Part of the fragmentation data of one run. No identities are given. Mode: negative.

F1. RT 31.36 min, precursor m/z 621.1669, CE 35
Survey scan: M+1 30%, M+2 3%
573.2981 (9), 577.3255 (100)

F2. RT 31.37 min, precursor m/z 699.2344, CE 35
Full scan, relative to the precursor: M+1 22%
228.2085 (6), 257.2992 (20), 267.1838 (9), 286.3405 (11), 391.3083 (100), 419.0709 (11), 437.1714 (5), 443.0395 (5), 539.2090 (10), 554.1956 (10), 584.5489 (5), 609.5200 (19), 611.4975 (6), 612.3921 (9), 619.6974 (4), 624.1562 (8), 626.2556 (7), 633.3981 (8), 637.2849 (9), 649.6291 (5), 653.6226 (11), 654.4763 (24), 655.2930 (14), 664.2723 (11), 677.0660 (5), 681.2408 (54)

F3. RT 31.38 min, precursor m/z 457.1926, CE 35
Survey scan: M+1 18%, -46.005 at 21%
342.2739 (17), 411.2314 (100), 439.3094 (6), 440.4005 (4)

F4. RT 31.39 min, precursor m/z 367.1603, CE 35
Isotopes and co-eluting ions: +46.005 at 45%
143.1128 (5), 161.0568 (13), 168.1527 (8), 179.0176 (64), 205.0652 (4), 235.2097 (13), 249.0849 (18), 278.0563 (5), 279.9401 (17), 306.3377 (6), 309.2856 (5), 321.1754 (100), 323.2275 (9), 349.1406 (38)

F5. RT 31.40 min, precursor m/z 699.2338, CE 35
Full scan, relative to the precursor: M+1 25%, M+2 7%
236.1517 (17), 262.8760 (17), 315.0810 (5), 377.3914 (39), 391.2824 (100), 423.5213 (9), 426.2764 (10), 448.6953 (5), 487.3349 (12), 497.3533 (6), 507.6133 (5), 511.5201 (5), 523.1196 (13), 535.3542 (14), 566.3896 (12), 583.4720 (7), 584.5631 (24), 585.2047 (7), 613.2870 (19), 615.2957 (7), 627.6344 (30), 639.1917 (6), 654.8943 (38), 655.4971 (12), 663.4652 (17), 667.0936 (10), 680.5439 (39), 681.5172 (52)

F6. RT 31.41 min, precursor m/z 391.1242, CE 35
124.9861 (8), 148.9757 (4), 161.0014 (24), 179.0749 (9), 233.0453 (12), 235.1110 (9), 259.1382 (100), 293.1189 (18), 306.1744 (19), 307.2198 (4), 345.2707 (87)

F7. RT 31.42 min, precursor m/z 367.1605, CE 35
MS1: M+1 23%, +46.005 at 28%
143.0876 (8), 178.9018 (100), 204.9539 (5), 233.8170 (4), 235.0860 (14), 247.2284 (5), 249.0892 (12), 277.3069 (8), 279.0345 (10), 321.2030 (97), 323.1496 (7), 339.0517 (7), 349.1719 (29)

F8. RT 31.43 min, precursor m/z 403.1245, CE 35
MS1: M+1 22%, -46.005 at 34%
149.8278 (29), 151.1408 (10), 165.0627 (16), 171.0825 (15), 195.0111 (76), 197.0352 (6), 207.2604 (40), 223.0866 (100), 225.1222 (12), 241.1577 (50), 247.1286 (17), 255.0415 (6), 264.8734 (13), 269.0368 (6), 305.0864 (25), 311.3700 (12), 315.2751 (22), 341.3182 (24), 343.3286 (4), 353.1204 (7), 357.2723 (60), 357.8827 (23), 359.2477 (44), 365.3359 (45), 367.2613 (11), 373.4244 (24), 375.1637 (4), 385.2329 (38)

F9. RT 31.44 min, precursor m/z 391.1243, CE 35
160.9478 (22), 179.0164 (7), 191.0689 (5), 233.0589 (11), 235.0535 (4), 259.1565 (78), 293.1762 (14), 306.1531 (23), 307.2357 (8), 345.0687 (100)

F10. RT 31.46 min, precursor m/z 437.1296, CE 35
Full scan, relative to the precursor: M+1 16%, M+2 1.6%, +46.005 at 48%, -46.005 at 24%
391.1977 (11), 392.2481 (100)

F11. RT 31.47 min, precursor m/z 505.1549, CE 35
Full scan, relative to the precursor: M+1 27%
143.1290 (9), 157.0424 (16), 171.1831 (8), 172.9078 (19), 175.0755 (22), 178.0029 (24), 193.0631 (89), 272.2386 (9), 307.2939 (12), 315.1881 (41), 329.2474 (15), 337.0857 (21), 338.2804 (8), 339.1130 (13), 356.4348 (11), 387.2662 (10), 399.2511 (11), 421.1174 (11), 429.1414 (10), 437.1560 (9), 445.1796 (65), 459.2198 (9), 461.1461 (98), 467.4380 (10), 469.3534 (32), 473.1695 (24), 486.0606 (11), 487.2026 (100)

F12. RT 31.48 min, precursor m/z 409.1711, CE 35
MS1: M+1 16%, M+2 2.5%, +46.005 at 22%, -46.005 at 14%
161.0161 (10), 235.1736 (12), 278.2650 (5), 279.2081 (34), 351.1469 (7), 365.1306 (100), 393.1800 (13)

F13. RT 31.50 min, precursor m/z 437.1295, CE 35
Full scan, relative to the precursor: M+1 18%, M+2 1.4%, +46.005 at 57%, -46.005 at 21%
391.2179 (17), 392.2696 (100)

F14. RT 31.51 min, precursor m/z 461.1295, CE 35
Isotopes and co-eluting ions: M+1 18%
136.9682 (7), 167.1107 (5), 179.0495 (7), 193.0462 (11), 221.0341 (8), 255.1326 (9), 262.9055 (5), 299.2043 (34), 329.2664 (60), 337.2061 (73), 355.0818 (100), 377.2630 (4), 415.1346 (22), 416.8043 (18), 417.4179 (19), 419.2365 (9), 431.1976 (6), 442.0275 (5), 443.3113 (11)

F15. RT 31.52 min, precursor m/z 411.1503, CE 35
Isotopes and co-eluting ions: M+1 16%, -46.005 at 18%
279.2373 (10), 365.1621 (100), 393.0865 (5)

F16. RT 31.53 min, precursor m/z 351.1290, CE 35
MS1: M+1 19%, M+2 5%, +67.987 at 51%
171.0799 (6), 189.0529 (100), 231.2008 (24), 261.0962 (11), 289.2069 (22), 291.2133 (43), 305.1361 (10), 333.1702 (15)

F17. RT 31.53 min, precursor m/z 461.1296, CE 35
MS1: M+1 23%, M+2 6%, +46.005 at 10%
137.0124 (23), 149.0627 (5), 160.9213 (8), 167.1345 (13), 193.0114 (20), 221.0359 (8), 255.2649 (5), 299.2034 (14), 329.1844 (57), 337.1683 (56), 341.2858 (4), 355.1430 (100), 373.2492 (5), 374.3530 (5), 377.2540 (16), 393.4063 (5), 415.2138 (52), 417.3690 (35), 419.4044 (9), 425.2626 (14), 426.1615 (5), 443.2067 (18), 452.3317 (5)

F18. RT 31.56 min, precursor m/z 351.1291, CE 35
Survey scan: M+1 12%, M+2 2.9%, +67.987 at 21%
127.0601 (5), 171.0764 (6), 189.0465 (100), 213.1146 (4), 231.0747 (23), 261.1224 (10), 289.1965 (14), 291.1201 (32), 305.1832 (6), 333.0726 (15)

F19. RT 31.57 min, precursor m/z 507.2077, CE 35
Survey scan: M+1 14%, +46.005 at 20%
461.2628 (100)

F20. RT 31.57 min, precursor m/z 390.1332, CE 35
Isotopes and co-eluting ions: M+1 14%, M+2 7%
272.1607 (5), 288.1958 (5), 306.0696 (100)

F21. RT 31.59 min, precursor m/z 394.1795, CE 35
347.0966 (14), 348.2335 (100)

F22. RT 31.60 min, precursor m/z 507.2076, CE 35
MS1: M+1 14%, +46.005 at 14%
461.3481 (100)

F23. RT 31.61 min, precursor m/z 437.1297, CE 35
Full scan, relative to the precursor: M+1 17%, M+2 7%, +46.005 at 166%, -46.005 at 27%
391.1913 (100)

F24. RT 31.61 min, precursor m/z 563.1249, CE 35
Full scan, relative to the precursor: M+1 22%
387.1708 (7), 519.2856 (100)

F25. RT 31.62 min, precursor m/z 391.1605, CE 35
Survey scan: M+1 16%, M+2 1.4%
160.9396 (12), 178.9107 (6), 180.1057 (6), 235.1364 (5), 259.2366 (6), 260.0710 (11), 308.0433 (55), 346.3238 (100), 348.3115 (4), 374.1905 (9)

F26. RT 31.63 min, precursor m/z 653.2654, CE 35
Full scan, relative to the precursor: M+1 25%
281.1452 (20), 295.1046 (14), 306.2600 (13), 317.2749 (12), 389.3680 (11), 405.2084 (14), 441.2023 (12), 461.2541 (55), 477.4510 (14), 508.1180 (29), 535.8024 (9), 538.9552 (60), 544.2215 (16), 554.7610 (21), 565.1033 (12), 566.2315 (37), 567.4703 (61), 581.4869 (30), 591.6149 (18), 593.2260 (36), 601.2498 (14), 607.3102 (18), 609.1602 (37), 617.6470 (16), 618.7099 (26), 623.1935 (10), 633.0609 (13), 635.2864 (100)

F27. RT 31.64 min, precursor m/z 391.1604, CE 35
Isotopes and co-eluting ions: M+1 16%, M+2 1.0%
160.9410 (9), 162.1421 (9), 179.0891 (5), 258.9992 (7), 260.0703 (6), 308.2615 (38), 346.2619 (100), 348.1956 (5), 374.2426 (4)

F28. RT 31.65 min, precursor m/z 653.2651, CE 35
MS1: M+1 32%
272.9804 (16), 287.3443 (7), 293.2945 (17), 317.1622 (14), 318.2939 (12), 345.1873 (11), 349.1379 (15), 351.3723 (25), 387.2757 (16), 397.2538 (9), 447.3679 (23), 461.3230 (35), 475.2272 (35), 497.1283 (17), 500.0265 (42), 502.8661 (8), 517.3404 (39), 538.4684 (18), 543.3892 (10), 557.2988 (18), 558.9981 (26), 563.3340 (12), 567.3914 (10), 593.4072 (8), 607.4285 (10), 609.3517 (80), 617.4384 (9), 635.2836 (100)

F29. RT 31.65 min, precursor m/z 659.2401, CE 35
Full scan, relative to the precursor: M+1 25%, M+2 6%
262.2988 (9), 289.0252 (16), 293.2285 (9), 351.1170 (37), 356.9805 (11), 373.1366 (16), 399.4385 (7), 477.4510 (6), 486.5029 (20), 497.1356 (27), 505.4265 (9), 509.2620 (17), 525.2082 (12), 529.4914 (21), 537.8093 (6), 553.2416 (18), 555.2700 (13), 568.7154 (8), 569.3828 (6), 571.4155 (11), 576.3740 (6), 581.0443 (8), 598.3865 (7), 613.2285 (11), 615.2133 (100), 639.8110 (10), 640.9197 (38), 641.5248 (50)

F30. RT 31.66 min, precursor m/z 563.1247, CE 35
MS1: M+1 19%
387.1610 (21), 519.2749 (100)

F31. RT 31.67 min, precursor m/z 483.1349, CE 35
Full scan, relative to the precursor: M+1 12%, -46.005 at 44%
275.2229 (17), 307.1040 (7), 437.2993 (13), 439.3131 (100), 465.2115 (11)

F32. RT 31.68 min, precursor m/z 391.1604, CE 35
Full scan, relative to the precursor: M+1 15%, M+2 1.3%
346.4244 (20), 347.1973 (100)

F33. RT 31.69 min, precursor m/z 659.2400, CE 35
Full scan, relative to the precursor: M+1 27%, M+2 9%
293.2228 (24), 350.8907 (16), 379.0536 (4), 412.3566 (5), 497.2797 (5), 509.3634 (23), 529.2612 (28), 541.1370 (5), 543.4935 (4), 553.0809 (5), 569.3686 (5), 573.2695 (5), 595.1911 (5), 599.5091 (5), 615.3096 (32), 622.4555 (10), 623.4246 (28), 639.4064 (6), 641.3305 (100), 649.6573 (5)

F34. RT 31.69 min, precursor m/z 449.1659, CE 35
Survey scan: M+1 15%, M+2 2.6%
152.0341 (4), 153.1670 (5), 160.9763 (5), 203.0765 (5), 205.0086 (6), 209.0614 (10), 219.1233 (5), 220.9764 (17), 243.0499 (9), 255.2781 (6), 269.2319 (22), 283.1224 (5), 286.9156 (15), 318.6730 (5), 329.1191 (24), 345.0907 (7), 351.0892 (6), 359.3445 (13), 361.1427 (6), 373.2092 (9), 385.1900 (27), 402.1885 (24), 403.1516 (100), 404.3665 (10), 405.1034 (52), 405.7197 (7), 413.3031 (9), 431.2934 (33)

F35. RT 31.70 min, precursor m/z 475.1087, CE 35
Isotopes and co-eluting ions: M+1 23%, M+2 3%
306.0674 (6), 369.2911 (15), 429.4008 (4), 431.2822 (100), 456.4466 (7), 457.2185 (5)

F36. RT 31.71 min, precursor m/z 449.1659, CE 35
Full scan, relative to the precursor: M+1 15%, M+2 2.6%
345.1160 (16), 405.0808 (100), 407.0966 (5)

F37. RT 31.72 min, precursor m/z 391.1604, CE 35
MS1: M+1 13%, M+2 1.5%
179.0590 (5), 347.1321 (100)

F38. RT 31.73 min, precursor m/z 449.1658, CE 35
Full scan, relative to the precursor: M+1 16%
178.9633 (12), 181.1957 (14), 205.1120 (9), 235.1480 (6), 239.2970 (5), 251.2538 (7), 269.1317 (18), 271.0879 (22), 283.1491 (6), 299.0872 (5), 317.2257 (6), 329.1782 (19), 345.1672 (10), 351.2601 (11), 359.1411 (8), 361.2105 (11), 362.8427 (12), 373.2105 (7), 375.2386 (6), 385.3563 (25), 389.1162 (5), 401.9769 (10), 403.2188 (100), 405.0993 (49), 419.1828 (5), 431.2176 (30)

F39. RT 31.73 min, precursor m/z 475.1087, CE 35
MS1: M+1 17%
302.3651 (4), 369.2307 (22), 429.2401 (6), 431.2106 (100), 456.3696 (8), 457.1918 (5)

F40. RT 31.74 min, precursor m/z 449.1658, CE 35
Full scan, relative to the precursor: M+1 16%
335.3041 (5), 345.1266 (15), 405.1320 (100), 406.9292 (4), 433.1572 (7)

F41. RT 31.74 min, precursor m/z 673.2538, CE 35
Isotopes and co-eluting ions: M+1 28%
216.9902 (25), 244.2928 (18), 262.9734 (14), 285.0787 (88), 287.0905 (12), 308.2112 (34), 329.2513 (19), 331.0546 (90), 365.2106 (54), 374.3741 (43), 488.1863 (33), 497.5472 (55), 500.0384 (27), 503.2683 (19), 508.4460 (17), 510.1755 (43), 540.5569 (19), 554.9678 (24), 594.0630 (25), 628.6638 (78), 629.3200 (63), 638.2739 (15), 646.4842 (39), 651.9256 (42), 653.4417 (19), 654.3781 (100), 655.3231 (70), 656.5389 (20)

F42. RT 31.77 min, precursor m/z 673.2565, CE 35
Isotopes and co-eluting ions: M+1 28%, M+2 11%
231.2697 (13), 256.9751 (9), 262.8120 (12), 271.1524 (12), 283.1844 (8), 307.1597 (11), 331.2340 (13), 335.2365 (9), 341.2369 (5), 349.3094 (7), 365.2000 (17), 436.0049 (27), 455.4364 (16), 463.2047 (10), 479.3779 (11), 481.1443 (17), 490.1351 (18), 540.4294 (5), 577.6418 (20), 581.4680 (8), 627.5755 (7), 629.3315 (100), 637.6708 (11), 643.4258 (8), 652.1859 (14), 654.4498 (20), 655.4352 (29), 664.9551 (11)

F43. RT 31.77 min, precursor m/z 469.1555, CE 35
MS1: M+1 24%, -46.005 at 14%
156.9745 (9), 160.9510 (20), 174.9568 (23), 270.1050 (6), 293.2175 (25), 306.0761 (6), 307.0759 (6), 337.3367 (100), 381.0086 (6), 388.7816 (5), 407.3800 (6), 409.1805 (32), 423.2700 (13), 425.1062 (17), 451.3967 (47)

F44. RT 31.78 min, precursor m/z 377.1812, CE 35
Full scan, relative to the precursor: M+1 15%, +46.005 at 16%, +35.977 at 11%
141.0170 (5), 153.0605 (16), 178.9564 (4), 197.1189 (27), 215.0520 (100), 293.1660 (6), 331.1357 (7), 359.2381 (11)

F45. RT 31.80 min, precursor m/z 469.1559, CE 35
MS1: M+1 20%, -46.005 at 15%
157.1026 (20), 158.9531 (6), 161.0267 (17), 175.0366 (19), 225.0616 (5), 234.1411 (4), 289.1498 (5), 293.2337 (38), 306.3287 (7), 307.1856 (9), 333.3811 (10), 337.3406 (100), 345.2669 (4), 349.3746 (7), 351.3461 (6), 407.4592 (6), 409.1641 (30), 422.0891 (8), 423.2756 (29), 425.2483 (33), 433.2937 (5), 450.2248 (6), 451.2263 (39)

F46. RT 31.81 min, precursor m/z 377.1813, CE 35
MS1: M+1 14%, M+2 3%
153.0791 (17), 196.9760 (16), 215.1759 (100), 331.2244 (16), 359.2526 (10)

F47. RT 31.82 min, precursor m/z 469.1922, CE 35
156.8720 (9), 159.0110 (4), 160.9013 (21), 174.9818 (23), 195.1111 (6), 225.0616 (5), 293.2289 (73), 307.3314 (7), 337.2713 (100), 351.3050 (7), 376.9654 (5), 383.1783 (7), 389.4271 (5), 407.2369 (7), 409.2149 (56), 422.4107 (8), 423.3141 (29), 425.1552 (44), 433.3590 (11), 451.3036 (73), 452.2533 (8)

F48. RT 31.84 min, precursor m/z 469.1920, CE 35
156.9989 (12), 160.9762 (9), 175.0145 (14), 293.1849 (41), 305.3719 (6), 307.0662 (4), 320.2613 (5), 337.2919 (100), 351.2855 (5), 353.2087 (12), 375.0915 (5), 389.3255 (15), 407.1443 (7), 409.2574 (36), 423.2544 (55), 424.9520 (39), 433.2419 (6), 451.3512 (58)

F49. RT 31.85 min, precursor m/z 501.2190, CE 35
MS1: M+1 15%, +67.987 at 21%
455.2778 (100)

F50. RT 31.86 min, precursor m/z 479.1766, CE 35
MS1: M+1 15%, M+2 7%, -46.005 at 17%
193.0680 (67), 235.0529 (20), 337.1013 (44), 355.0843 (7), 363.2021 (10), 419.2343 (100), 420.2486 (60), 433.1845 (11), 461.3523 (17)

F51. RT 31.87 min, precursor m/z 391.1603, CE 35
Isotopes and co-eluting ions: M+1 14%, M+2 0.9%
160.9644 (23), 164.9948 (5), 179.0234 (4), 306.1373 (14), 345.2238 (100)

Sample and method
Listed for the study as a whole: Petroselinum crispum, blank sample
Acquired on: LTQ-FT (Thermo Fisher Scientific)
Sample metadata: tissue: shoot; treatment: cultivation shelf grown; cultivar: Paramount; organism: Petroselinum crispum
Data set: LC-MS analysis of parsley
